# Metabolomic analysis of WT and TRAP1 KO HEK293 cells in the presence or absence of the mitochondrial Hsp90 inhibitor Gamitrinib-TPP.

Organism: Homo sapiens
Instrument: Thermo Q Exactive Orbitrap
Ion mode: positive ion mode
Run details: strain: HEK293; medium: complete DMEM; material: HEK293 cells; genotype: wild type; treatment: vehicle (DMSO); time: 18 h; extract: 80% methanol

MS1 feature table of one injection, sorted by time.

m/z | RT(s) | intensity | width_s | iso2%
246.181 | 298 | 2.5e4 | 15 | -
187.097 | 298 | 2.0e4 | 28 | -
268.152 | 300 | 8.1e4 | 24 | -
217.986 | 301 | 2.9e4 | 18 | -
206.118 | 304 | 4.2e4 | 20 | -
118.123 | 304 | 1.8e4 | 43 | -
180.102 | 309 | 5.1e4 | 27 | -
314.181 | 315 | 1.8e4 | 20 | -
244.154 | 316 | 9.2e4 | 22 | -
240.102 | 320 | 9.9e4 | 20 | -
88.087 | 321 | 1.8e4 | 87 | -
150.113 | 324 | 1.3e5 | 15 | -
236.033 | 324 | 7.3e4 | 17 | -
251.077 | 324 | 2.6e4 | 23 | -
174.055 | 324 | 1.9e4 | 15 | -
186.912 | 324 | 1.7e4 | 199 | -
273.059 | 325 | 1.7e4 | 15 | -
232.170 | 333 | 3.4e4 | 19 | -
248.170 | 335 | 3.1e4 | 206 | -
85.028 | 335 | 2.9e4 | 17 | -
268.104 | 335 | 2.7e4 | 17 | -
190.050 | 335 | 1.6e4 | 16 | -
254.136 | 336 | 2.1e5 | 17 | -
233.152 | 336 | 5.7e4 | 17 | -
173.081 | 336 | 3.1e4 | 17 | -
270.110 | 337 | 2.1e4 | 16 | -
366.917 | 340 | 3.3e4 | 287 | -
177.135 | 341 | 1.9e4 | 88 | -
182.190 | 341 | 1.8e4 | 60 | -
152.071 | 347 | 4.3e4 | 11 | -
123.092 | 351 | 7.0e4 | 23 | -
270.155 | 352 | 2.0e4 | 19 | -
229.155 | 352 | 1.9e4 | 23 | -
94.045 | 353 | 1.7e4 | 83 | -
148.043 | 355 | 3.1e4 | 15 | -
210.134 | 356 | 4.0e4 | 21 | -
205.064 | 356 | 2.0e4 | 13 | -
271.092 | 356 | 1.9e4 | 15 | -
152.022 | 360 | 8.0e4 | 16 | -
173.114 | 360 | 4.6e4 | 17 | -
158.030 | 360 | 1.8e4 | 16 | -
115.063 | 362 | 6.2e4 | 16 | -
177.075 | 362 | 4.9e4 | 16 | -
152.071 | 362 | 4.3e4 | 12 | -
172.119 | 362 | 2.5e4 | 17 | -
162.058 | 362 | 1.7e4 | 15 | -
166.072 | 364 | 5.6e4 | 24 | -
152.057 | 367 | 1.7e4 | 20 | -
115.087 | 368 | 4.6e4 | 21 | -
152.071 | 368 | 4.5e4 | 17 | -
147.959 | 368 | 2.3e4 | 154 | -
267.109 | 370 | 6.1e4 | 16 | -
189.970 | 370 | 3.0e4 | 114 | -
197.128 | 371 | 2.8e4 | 17 | -
192.102 | 371 | 2.0e4 | 35 | -
144.928 | 375 | 1.8e5 | 107 | -
121.040 | 375 | 2.6e4 | 13 | -
286.996 | 375 | 2.5e4 | 77 | -
207.081 | 376 | 3.3e4 | 8 | -
232.049 | 376 | 2.2e4 | 15 | -
85.028 | 377 | 1.1e5 | 6 | -
365.921 | 377 | 2.1e4 | 284 | -
296.918 | 377 | 2.1e4 | 12 | -
175.045 | 379 | 3.5e4 | 13 | -
321.914 | 379 | 3.2e4 | 86 | -
197.027 | 379 | 2.5e4 | 13 | -
202.969 | 379 | 2.0e4 | 90 | -
209.078 | 379 | 1.6e4 | 49 | -
218.124 | 380 | 1.4e5 | 15 | -
304.008 | 380 | 3.3e4 | 45 | -
226.988 | 380 | 3.2e4 | 78 | -
208.025 | 380 | 2.6e4 | 86 | -
218.175 | 380 | 2.6e4 | 14 | -
216.072 | 380 | 2.6e4 | 14 | -
380.868 | 380 | 2.3e4 | 53 | -
213.931 | 380 | 1.7e4 | 132 | -
114.066 | 381 | 2.3e5 | 12 | -
85.028 | 381 | 1.2e5 | 10 | -
189.073 | 381 | 5.1e4 | 14 | -
288.030 | 381 | 3.2e4 | 22 | -
228.232 | 381 | 2.6e4 | 121 | -
215.076 | 381 | 1.8e4 | 48 | -
390.348 | 381 | 1.7e4 | 45 | -
219.137 | 383 | 2.4e5 | 14 | -
322.910 | 383 | 1.1e5 | 122 | -
181.047 | 383 | 5.2e4 | 13 | -
189.123 | 383 | 4.2e4 | 14 | -
244.932 | 383 | 4.1e4 | 106 | -
344.892 | 383 | 2.7e4 | 6 | -
186.185 | 383 | 2.1e4 | 60 | -
202.944 | 383 | 1.8e4 | 140 | -
155.118 | 384 | 8.0e4 | 25 | -
256.095 | 384 | 8.0e4 | 13 | -
199.181 | 384 | 6.0e4 | 22 | -
84.057 | 384 | 3.0e4 | 25 | -
248.005 | 384 | 2.5e4 | 49 | -
263.031 | 384 | 2.2e4 | 19 | -
222.074 | 384 | 2.0e4 | 6 | -
537.165 | 384 | 2.0e4 | 10 | -
322.124 | 384 | 2.0e4 | 9 | -
164.143 | 384 | 1.7e4 | 45 | -
237.979 | 384 | 1.7e4 | 70 | -
159.065 | 385 | 1.3e5 | 15 | -
338.884 | 385 | 3.2e4 | 61 | -
204.994 | 385 | 2.6e4 | 70 | -
233.113 | 385 | 2.1e4 | 14 | -
404.913 | 385 | 1.8e4 | 61 | -
270.965 | 385 | 1.8e4 | 37 | -
146.118 | 386 | 6.3e4 | 18 | -
160.901 | 386 | 3.9e4 | 85 | -
150.128 | 386 | 2.6e4 | 21 | -
247.054 | 386 | 1.8e4 | 14 | -
154.086 | 388 | 2.2e4 | 101 | -
102.066 | 388 | 1.9e4 | 69 | -
202.144 | 388 | 1.7e4 | 196 | -
146.926 | 388 | 1.7e4 | 136 | -
241.155 | 389 | 4.5e4 | 26 | -
215.139 | 389 | 3.3e4 | 16 | -
444.894 | 389 | 2.9e4 | 61 | -
234.918 | 390 | 3.9e4 | 77 | -
302.974 | 390 | 2.3e4 | 57 | -
443.898 | 390 | 1.7e4 | 31 | -
229.154 | 392 | 6.1e4 | 19 | -
241.060 | 392 | 3.6e4 | 20 | -
203.062 | 392 | 2.0e4 | 15 | -
184.057 | 393 | 6.6e4 | 21 | -
329.006 | 393 | 5.7e4 | 70 | -
225.033 | 393 | 5.5e4 | 17 | -
225.083 | 393 | 4.9e4 | 20 | -
184.920 | 393 | 3.4e4 | 97 | -
304.899 | 393 | 2.2e4 | 37 | -
323.909 | 393 | 1.9e4 | 29 | -
210.957 | 394 | 2.5e4 | 66 | -
250.891 | 394 | 1.8e4 | 64 | -
200.034 | 396 | 4.8e4 | 19 | -
231.084 | 396 | 3.2e4 | 20 | -
220.971 | 396 | 3.0e4 | 89 | -
209.102 | 396 | 1.8e4 | 28 | -
278.903 | 397 | 2.4e4 | 43 | -
152.071 | 398 | 4.2e4 | 24 | -
200.128 | 400 | 3.5e4 | 38 | -
159.113 | 401 | 4.8e4 | 21 | -
207.028 | 401 | 1.7e4 | 45 | -
470.213 | 404 | 2.0e4 | 15 | -
238.012 | 406 | 1.4e5 | 15 | -
262.982 | 406 | 9.2e4 | 69 | -
286.090 | 406 | 2.6e4 | 13 | -
253.986 | 406 | 2.5e4 | 17 | -
298.021 | 406 | 2.0e4 | 11 | -
208.002 | 406 | 1.9e4 | 16 | -
322.990 | 406 | 1.7e4 | 13 | -
180.102 | 408 | 1.1e5 | 15 | -
112.051 | 408 | 1.1e5 | 20 | -
249.001 | 408 | 2.7e4 | 57 | -
344.983 | 408 | 2.4e4 | 55 | -
259.994 | 408 | 2.4e4 | 15 | -
295.971 | 408 | 1.7e4 | 11 | -
247.004 | 409 | 1.6e5 | 74 | -
228.098 | 409 | 7.1e4 | 17 | -
250.080 | 409 | 2.8e4 | 16 | -
320.015 | 409 | 1.6e4 | 13 | -
168.946 | 410 | 1.0e5 | 93 | -
179.994 | 410 | 2.8e4 | 104 | -
264.108 | 410 | 1.6e4 | 15 | -
304.212 | 412 | 3.4e4 | 16 | -
278.955 | 412 | 1.8e4 | 33 | -
223.009 | 412 | 1.8e4 | 41 | -
152.071 | 414 | 4.1e4 | 12 | -
202.056 | 416 | 2.0e4 | 49 | -
132.987 | 418 | 2.4e4 | 20 | -
117.102 | 418 | 2.1e4 | 43 | -
353.064 | 418 | 1.9e4 | 11 | -
189.123 | 420 | 5.9e4 | 13 | -
308.027 | 420 | 2.8e4 | 22 | -
256.097 | 420 | 2.2e4 | 11 | -
173.078 | 420 | 1.7e4 | 53 | -
292.053 | 421 | 1.5e5 | 18 | -
311.085 | 421 | 1.2e5 | 16 | -
250.043 | 421 | 1.1e5 | 18 | -
286.036 | 421 | 6.5e4 | 19 | -
268.009 | 421 | 5.5e4 | 18 | -
316.014 | 421 | 4.9e4 | 18 | -
368.039 | 421 | 4.4e4 | 18 | -
393.297 | 421 | 4.2e4 | 123 | -
172.152 | 421 | 3.1e4 | 38 | -
479.114 | 421 | 2.5e4 | 13 | -
332.045 | 421 | 2.5e4 | 10 | -
326.028 | 421 | 2.0e4 | 11 | -
378.015 | 421 | 2.0e4 | 8 | -
160.108 | 421 | 1.6e4 | 19 | -
166.077 | 422 | 1.1e5 | 10 | -
352.062 | 422 | 7.0e4 | 16 | -
103.054 | 422 | 7.0e4 | 8 | -
172.116 | 422 | 5.2e4 | 80 | -
413.084 | 422 | 4.6e4 | 13 | -
457.119 | 422 | 4.1e4 | 13 | -
305.081 | 422 | 4.1e4 | 14 | -
473.097 | 422 | 3.9e4 | 13 | -
164.092 | 422 | 3.2e4 | 17 | -
180.044 | 422 | 3.2e4 | 22 | -
481.093 | 422 | 3.0e4 | 13 | -
556.172 | 422 | 2.9e4 | 9 | -
432.120 | 422 | 2.8e4 | 13 | -
531.996 | 422 | 2.7e4 | 13 | -
260.160 | 422 | 2.4e4 | 15 | -
437.104 | 422 | 2.4e4 | 11 | -
330.037 | 422 | 2.2e4 | 16 | -
153.139 | 422 | 1.9e4 | 18 | -
227.027 | 422 | 1.8e4 | 14 | -
144.081 | 423 | 9.2e4 | 15 | -
410.138 | 423 | 4.7e4 | 11 | -
413.155 | 423 | 4.5e4 | 11 | -
248.077 | 423 | 3.0e4 | 15 | -
188.068 | 423 | 2.3e4 | 9 | -
421.138 | 423 | 2.0e4 | 9 | -
311.002 | 423 | 1.9e4 | 14 | -
136.089 | 423 | 1.7e4 | 42 | -
131.049 | 425 | 1.8e5 | 13 | -
149.060 | 425 | 1.7e5 | 15 | -
139.098 | 425 | 1.5e5 | 20 | -
150.077 | 425 | 9.9e4 | 18 | -
118.065 | 425 | 9.5e4 | 14 | -
391.094 | 425 | 9.0e4 | 13 | -
295.028 | 425 | 7.8e4 | 18 | -
327.063 | 425 | 6.7e4 | 18 | -
369.112 | 425 | 6.2e4 | 13 | -
251.076 | 425 | 6.0e4 | 16 | -
258.170 | 425 | 5.5e4 | 103 | -
518.213 | 425 | 5.4e4 | 10 | -
540.195 | 425 | 5.2e4 | 11 | -
562.176 | 425 | 5.0e4 | 10 | -
416.143 | 425 | 4.5e4 | 14 | -
487.989 | 425 | 3.8e4 | 14 | -
394.161 | 425 | 3.6e4 | 11 | -
77.038 | 425 | 3.3e4 | 14 | -
455.069 | 425 | 3.2e4 | 11 | -
187.058 | 425 | 2.6e4 | 24 | -
245.149 | 425 | 2.5e4 | 16 | -
202.123 | 425 | 2.5e4 | 27 | -
228.022 | 425 | 1.9e4 | 11 | -
226.024 | 426 | 2.0e5 | 15 | -
167.083 | 426 | 1.7e5 | 14 | -
289.103 | 426 | 1.7e5 | 15 | 12
270.058 | 426 | 5.8e4 | 18 | -
578.154 | 426 | 5.5e4 | 10 | -
76.076 | 426 | 5.5e4 | 16 | -
584.172 | 426 | 5.1e4 | 13 | -
148.075 | 426 | 4.1e4 | 15 | -
286.086 | 426 | 4.0e4 | 15 | -
482.088 | 426 | 3.7e4 | 14 | -
190.107 | 426 | 3.6e4 | 29 | -
237.087 | 426 | 3.6e4 | 11 | -
91.054 | 426 | 3.5e4 | 14 | -
172.075 | 426 | 3.3e4 | 19 | -
107.049 | 426 | 3.0e4 | 13 | -
534.191 | 426 | 2.6e4 | 9 | -
79.054 | 426 | 2.2e4 | 13 | -
313.082 | 426 | 2.0e4 | 13 | -
153.102 | 426 | 2.0e4 | 26 | -
98.975 | 426 | 2.0e4 | 8 | -
270.005 | 426 | 1.8e4 | 18 | -
230.231 | 426 | 1.7e4 | 61 | -
184.073 | 426 | 1.7e4 | 22 | -
153.066 | 426 | 1.7e4 | 21 | -
222.112 | 426 | 1.7e4 | 26 | -
166.081 | 427 | 2.2e5 | 9 | -
264.054 | 427 | 7.6e4 | 15 | -
152.071 | 427 | 5.8e4 | 11 | -
207.081 | 427 | 5.2e4 | 37 | -
160.097 | 427 | 4.7e4 | 19 | -
266.016 | 427 | 2.9e4 | 14 | -
169.094 | 427 | 2.1e4 | 10 | -
435.137 | 427 | 2.1e4 | 11 | -
436.229 | 427 | 2.0e4 | 9 | -
235.080 | 427 | 1.9e4 | 38 | -
184.133 | 427 | 1.8e4 | 22 | -
243.170 | 428 | 3.0e4 | 15 | -
172.097 | 428 | 2.6e4 | 33 | -
484.229 | 428 | 2.5e4 | 5 | -
154.122 | 428 | 2.5e4 | 15 | -
148.097 | 430 | 1.1e5 | 14 | -
174.112 | 430 | 4.0e4 | 32 | -
148.043 | 430 | 3.7e4 | 14 | -
506.211 | 430 | 2.7e4 | 5 | -
187.144 | 430 | 1.9e4 | 10 | -
177.991 | 430 | 1.8e4 | 7 | -
168.077 | 430 | 1.8e4 | 22 | -
153.077 | 430 | 1.7e4 | 28 | -
127.073 | 431 | 2.1e5 | 16 | -
134.027 | 431 | 4.3e4 | 7 | -
376.154 | 431 | 3.3e4 | 9 | -
528.192 | 431 | 3.2e4 | 6 | -
439.112 | 431 | 2.7e4 | 10 | -
164.107 | 431 | 2.2e4 | 76 | -
224.128 | 431 | 1.9e4 | 89 | -
154.061 | 431 | 1.9e4 | 17 | -
108.056 | 431 | 1.7e4 | 11 | -
164.071 | 432 | 4.7e4 | 16 | -
450.245 | 432 | 3.7e4 | 7 | -
382.159 | 432 | 3.6e4 | 10 | -
423.135 | 432 | 3.2e4 | 6 | -
135.066 | 432 | 2.7e4 | 9 | -
360.177 | 432 | 2.5e4 | 6 | -
118.122 | 432 | 2.3e4 | 14 | -
182.048 | 432 | 2.0e4 | 9 | -
401.153 | 432 | 1.9e4 | 5 | -
363.127 | 433 | 1.1e5 | 10 | -
200.176 | 433 | 9.3e4 | 17 | -
357.109 | 433 | 4.1e4 | 9 | -
379.171 | 433 | 3.3e4 | 10 | -
335.127 | 433 | 3.2e4 | 10 | -
137.065 | 433 | 2.5e4 | 21 | -
147.998 | 433 | 2.3e4 | 14 | -
225.029 | 433 | 2.3e4 | 13 | -
164.143 | 433 | 2.0e4 | 7 | -
290.269 | 433 | 1.8e4 | 7 | -
244.119 | 433 | 1.8e4 | 7 | -
175.119 | 435 | 5.6e4 | 21 | -
106.046 | 435 | 4.9e4 | 211 | -
147.113 | 435 | 2.7e4 | 20 | -
162.113 | 435 | 2.2e4 | 41 | -
106.086 | 436 | 1.3e5 | 17 | -
79.990 | 436 | 6.4e4 | 31 | -
472.227 | 436 | 3.7e4 | 9 | -
370.154 | 436 | 3.1e4 | 14 | -
226.073 | 436 | 3.0e4 | 48 | -
432.238 | 436 | 3.0e4 | 6 | -
475.986 | 436 | 2.4e4 | 7 | -
131.118 | 436 | 2.3e4 | 11 | -
136.089 | 436 | 2.3e4 | 7 | -
274.113 | 436 | 2.2e4 | 10 | -
342.170 | 437 | 1.1e5 | 12 | -
205.121 | 437 | 9.3e4 | 7 | -
364.152 | 437 | 9.2e4 | 11 | -
217.092 | 437 | 8.5e4 | 14 | -
416.260 | 437 | 8.5e4 | 9 | -
348.174 | 437 | 7.9e4 | 11 | -
460.224 | 437 | 6.4e4 | 7 | -
261.043 | 437 | 5.8e4 | 15 | -
204.106 | 437 | 5.6e4 | 10 | -
257.116 | 437 | 4.2e4 | 15 | -
150.112 | 437 | 2.8e4 | 67 | -
537.166 | 437 | 2.5e4 | 11 | -
454.004 | 437 | 2.5e4 | 9 | -
439.245 | 437 | 2.4e4 | 5 | -
252.101 | 437 | 2.2e4 | 10 | -
329.142 | 438 | 1.5e5 | 12 | -
271.096 | 438 | 1.3e5 | 12 | -
326.192 | 438 | 4.8e4 | 11 | -
411.142 | 438 | 3.3e4 | 14 | -
94.045 | 438 | 2.8e4 | 22 | -
138.049 | 438 | 2.8e4 | 21 | -
153.102 | 438 | 2.7e4 | 9 | -
293.128 | 438 | 2.3e4 | 9 | -
132.095 | 439 | 2.3e5 | 16 | -
258.074 | 439 | 1.8e5 | 9 | -
307.044 | 439 | 1.7e5 | 11 | -
132.094 | 439 | 1.4e5 | 10 | -
192.040 | 439 | 1.0e5 | 15 | -
345.187 | 439 | 9.3e4 | 11 | -
177.069 | 439 | 8.1e4 | 14 | -
215.139 | 439 | 5.0e4 | 37 | -
438.242 | 439 | 4.3e4 | 11 | -
145.050 | 439 | 4.0e4 | 14 | -
361.164 | 439 | 3.0e4 | 10 | -
298.061 | 439 | 3.0e4 | 14 | -
140.082 | 439 | 2.7e4 | 126 | -
257.074 | 439 | 2.3e4 | 6 | -
85.028 | 441 | 8.1e4 | 14 | -
332.096 | 441 | 5.9e4 | 10 | -
136.112 | 441 | 4.9e4 | 269 | -
417.158 | 441 | 4.9e4 | 12 | -
167.031 | 441 | 3.6e4 | 10 | -
75.031 | 441 | 3.1e4 | 9 | -
471.153 | 441 | 2.6e4 | 9 | -
383.146 | 441 | 2.1e4 | 6 | -
79.029 | 442 | 2.0e5 | 216 | -
205.120 | 442 | 1.0e5 | 5 | -
132.091 | 442 | 6.4e4 | 9 | -
373.182 | 442 | 6.2e4 | 11 | -
204.139 | 442 | 4.5e4 | 17 | -
346.085 | 442 | 4.5e4 | 15 | -
106.972 | 442 | 3.0e4 | 82 | -
204.115 | 443 | 2.5e5 | 16 | -
202.108 | 443 | 1.6e5 | 14 | -
269.088 | 443 | 1.2e5 | 16 | -
204.136 | 443 | 1.1e5 | 14 | -
184.097 | 443 | 7.9e4 | 14 | -
118.092 | 443 | 7.5e4 | 15 | -
299.091 | 443 | 7.0e4 | 11 | -
395.164 | 443 | 5.8e4 | 11 | -
322.040 | 443 | 5.0e4 | 11 | -
346.073 | 443 | 5.0e4 | 12 | -
321.202 | 443 | 4.7e4 | 12 | -
303.191 | 443 | 4.4e4 | 7 | -
279.098 | 443 | 4.1e4 | 14 | -
119.093 | 443 | 2.4e4 | 18 | -
175.108 | 443 | 2.2e4 | 16 | -
118.096 | 443 | 1.8e4 | 14 | -
280.056 | 444 | 6.8e4 | 12 | -
